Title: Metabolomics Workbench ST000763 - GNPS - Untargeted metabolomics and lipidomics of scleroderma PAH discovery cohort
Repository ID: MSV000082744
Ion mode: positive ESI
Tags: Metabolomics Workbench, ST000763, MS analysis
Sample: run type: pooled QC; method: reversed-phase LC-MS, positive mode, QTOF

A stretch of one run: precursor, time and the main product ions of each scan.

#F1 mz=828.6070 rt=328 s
50-100%	810.5960	828.6081
15-50%	184.0730
4-15%	645.4696	769.4709

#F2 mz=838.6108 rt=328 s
50-100%	780.5508
15-50%	838.6087
4-15%	184.0731	753.5223	820.6262

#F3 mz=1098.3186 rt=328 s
50-100%	652.4788	711.5443	753.5466	776.5286
15-50%	654.4565	689.5448	711.5154	712.5511	752.5280	754.5311	1098.3340
4-15%	184.0749	558.3889	690.5514	777.5117

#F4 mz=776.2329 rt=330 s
50-100%	776.2328
15-50%	355.0705	371.1013	429.0893	445.1216
4-15%	223.0655	266.9999	281.0515	297.0825	341.0174	503.1081	593.4560	717.4460	730.5367	741.1981
0-4%	184.0731	207.0322	221.0856	389.1100	415.0387	519.1393	752.5267

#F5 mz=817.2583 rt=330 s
50-100%	730.5376	817.2611
4-15%	59.0640	184.0744	219.1747

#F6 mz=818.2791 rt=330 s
50-100%	731.5386
15-50%	730.5328
4-15%	59.0645	184.0747	219.1752

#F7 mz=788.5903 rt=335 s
50-100%	730.5390
15-50%	184.0732

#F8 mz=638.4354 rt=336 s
50-100%	621.3078	638.4320
15-50%	88.1132	509.1871	565.2477
0-4%	335.1728	453.1208

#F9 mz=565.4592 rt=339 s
50-100%	489.3972	565.4646
15-50%	59.0611	429.3794
4-15%	177.0894

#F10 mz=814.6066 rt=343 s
50-100%	756.5535
15-50%	814.6033
4-15%	184.0741

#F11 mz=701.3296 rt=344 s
50-100%	184.0741

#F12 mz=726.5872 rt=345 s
50-100%	543.4946	667.4857
4-15%	542.4916	666.4827

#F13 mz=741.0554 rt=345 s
50-100%	703.5739	725.5566
15-50%	184.0738	542.4969	595.4731	666.4848	682.4650	719.4669	741.0565
4-15%	682.4399	704.5646	725.6005	726.5623	726.5939

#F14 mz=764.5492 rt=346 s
50-100%	764.5595
15-50%	184.0742
4-15%	623.5054	703.5787	705.5812	706.5779	725.5480	726.5601	727.5677	734.5415	743.4598
0-4%	185.0731	186.0757	579.5139	579.5463	619.4617	667.4742	668.4952	704.5892	706.5366	725.5792	733.5571

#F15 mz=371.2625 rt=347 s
50-100%	371.2647
15-50%	162.9479	362.2592
4-15%	222.0217	264.2646
0-4%	77.0409	86.0936	88.1149	104.1097	111.0411	118.9242	136.9322	184.0769	341.7291	353.2619

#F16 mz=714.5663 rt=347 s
50-100%	703.5740
15-50%	184.0734	542.4913	573.4877	666.4839
4-15%	704.5776

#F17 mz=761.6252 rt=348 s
50-100%	703.5743
15-50%	184.0735
4-15%	761.6271

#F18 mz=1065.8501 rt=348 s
50-100%	703.5741	725.5557
15-50%	184.0734	666.4870	1065.8474
4-15%	542.4929	704.5804	726.5710

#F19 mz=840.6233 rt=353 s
50-100%	782.5682
15-50%	840.6177
4-15%	184.0741

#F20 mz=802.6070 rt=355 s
50-100%	219.1747	744.5579
15-50%	184.0735	220.1789	619.4684	743.4646	785.5300

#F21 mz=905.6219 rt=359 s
50-100%	628.5379
15-50%	627.5350	888.5713

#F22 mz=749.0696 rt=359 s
50-100%	749.0641
4-15%	546.5146
0-4%	184.0718	184.0815	528.4928	546.5475	547.5298	719.5154

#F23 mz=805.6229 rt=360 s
50-100%	184.0734	622.4866	746.4813
15-50%	621.4843	782.5666
4-15%	146.9814	600.5053	645.4824	732.5549	745.4776	769.4738

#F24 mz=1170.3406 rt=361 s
50-100%	705.5892	727.5703	1170.3491
15-50%	706.5937	728.5875	769.4568	806.5524	806.5878	807.5717	828.5488	828.5743	829.5615
4-15%	184.0714	645.4894	645.5123	668.4791	706.5695	706.6238	829.5317

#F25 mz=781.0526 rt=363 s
50-100%	184.0743	732.5550	733.5567	754.5330
15-50%	755.5374	769.4870	781.0540
4-15%	146.9846	185.0770	550.3289	571.4708	645.4845	646.4887	696.4623	721.4846	732.5088	755.5928	756.5447	770.4888

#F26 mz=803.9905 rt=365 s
50-100%	184.0741	782.5743	783.5682
15-50%	621.4793	745.4762	784.5723
4-15%	185.0768	599.5107	603.5202	621.5068	745.5336	758.5521

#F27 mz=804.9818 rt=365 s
50-100%	621.4842	745.4770
15-50%	184.0730	717.5898	783.5802	784.5776
4-15%	146.9840	185.0761	599.5146	622.4836	622.5037	746.4733	746.4963	780.5744	781.5505	782.5677	785.5891

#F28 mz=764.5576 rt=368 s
50-100%	623.5005
15-50%	184.0725
4-15%	579.5299

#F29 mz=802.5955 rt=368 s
50-100%	802.5908
15-50%	184.0739	782.5645
0-4%	219.1709	220.1724	478.3405	479.2686	526.3122	526.3488	527.3222

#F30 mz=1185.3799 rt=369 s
50-100%	782.5610	805.5505
15-50%	184.0770	780.5439	781.5458	784.5920	804.5441	804.5855	805.5015	805.5765	806.5420	806.5611	854.5748	1185.3655
4-15%	622.4929	758.5850	782.5325	782.5839	783.5811	784.5621	806.6057	808.5991

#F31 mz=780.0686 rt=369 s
50-100%	184.0734	758.5660	759.5701
15-50%	721.4780	760.5745
4-15%	185.0776	597.4863

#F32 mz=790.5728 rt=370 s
50-100%	790.5679
15-50%	184.0734	782.5678
4-15%	649.5250

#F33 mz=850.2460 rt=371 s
50-100%	850.2456
15-50%	341.0227	355.0688	371.1078	429.0901
4-15%	184.0712	223.0630	266.9921	281.0474	371.0865	445.1137	815.2110
0-4%	267.0083	297.0808	445.1305	577.1251

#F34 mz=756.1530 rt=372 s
50-100%	184.0729
15-50%	185.0789
4-15%	738.5983

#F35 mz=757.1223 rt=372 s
50-100%	184.0746
4-15%	185.0758

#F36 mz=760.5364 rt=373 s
50-100%	184.0730	185.0762
15-50%	186.0779
4-15%	125.0000	758.1493

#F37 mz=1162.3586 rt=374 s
50-100%	758.5667	808.5834
4-15%	184.0729	759.5765	780.5502	781.5591	782.5596	784.5865	809.5787	1162.3455

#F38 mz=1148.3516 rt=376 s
50-100%	808.5887
15-50%	758.5549	780.5569	780.5710	785.5833
4-15%	184.0725	597.4943	693.5554	746.5560	747.5706	758.5937	780.5417	784.6033

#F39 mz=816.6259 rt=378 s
50-100%	758.5690
15-50%	184.0735
4-15%	808.5812

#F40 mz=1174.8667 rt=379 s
50-100%	784.5809
15-50%	746.5721	758.5610	780.5416	785.5806	806.5638	807.5650
4-15%	184.0748	747.5626	759.5659	781.5640	782.5670	808.5858

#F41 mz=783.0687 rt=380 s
50-100%	184.0735
4-15%	185.0764	758.5704	781.5577

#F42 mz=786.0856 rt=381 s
50-100%	184.0736
15-50%	185.0768
4-15%	125.0004

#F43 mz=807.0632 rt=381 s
50-100%	184.0733	623.5023	747.4952
15-50%	601.5170	624.5031	748.4902	784.5883	785.5688	786.5894
4-15%	146.9821	747.4560	747.5455	785.5981	807.0747

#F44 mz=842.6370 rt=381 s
50-100%	784.5842
15-50%	842.6350
4-15%	184.0731

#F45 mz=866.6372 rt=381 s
50-100%	808.5811
15-50%	866.6398
4-15%	184.0742	606.5476

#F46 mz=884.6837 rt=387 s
50-100%	784.5849
15-50%	184.0731	797.5880
4-15%	785.5905	811.6136

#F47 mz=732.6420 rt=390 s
50-100%	184.0734
15-50%	185.0767
4-15%	714.5961

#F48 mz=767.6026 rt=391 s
50-100%	184.0738	626.5223
4-15%	185.0768	625.5219

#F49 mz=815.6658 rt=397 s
50-100%	184.0734	759.5690
4-15%	185.0758	757.6151	758.5794	797.6404

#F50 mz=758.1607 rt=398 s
50-100%	184.0739
4-15%	185.0765

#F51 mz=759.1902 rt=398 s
50-100%	184.0737
15-50%	185.0760

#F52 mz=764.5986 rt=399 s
50-100%	764.5966
15-50%	579.5349
4-15%	184.0733	185.0766	186.0778
0-4%	187.0820

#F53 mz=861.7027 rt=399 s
50-100%	760.5781
15-50%	184.0739
4-15%	219.1757	761.5899

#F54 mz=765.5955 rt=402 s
50-100%	580.5380
4-15%	579.5339

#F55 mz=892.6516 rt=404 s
50-100%	834.6019
4-15%	184.0746	810.5884	834.6552	874.6406	874.6789

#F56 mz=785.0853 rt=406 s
50-100%	184.0734
4-15%	185.0763	766.6238

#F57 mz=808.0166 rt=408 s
50-100%	786.5995	787.6065
15-50%	184.0735	749.5129	788.6048
4-15%	603.5356	625.4965	625.5226

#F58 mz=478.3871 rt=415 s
50-100%	88.1130	478.3865

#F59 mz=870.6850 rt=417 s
50-100%	812.6171
4-15%	184.0738

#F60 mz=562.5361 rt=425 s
50-100%	562.5405
15-50%	195.1214
4-15%	89.0609	133.0897	264.2682	363.3109	377.3152	517.4680
0-4%	151.0923	177.1029	527.4393

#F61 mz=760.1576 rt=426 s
50-100%	184.0727
4-15%	185.0758

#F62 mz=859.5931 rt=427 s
50-100%	801.6151
15-50%	490.2720	676.5197	772.6163	800.5090
4-15%	184.0714	758.5877	759.6257	799.5316	800.5381	800.6140

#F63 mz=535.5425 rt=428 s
50-100%	264.2691	265.2720
15-50%	517.5202
4-15%	252.2687	253.2711	282.2778	283.2838	505.5220
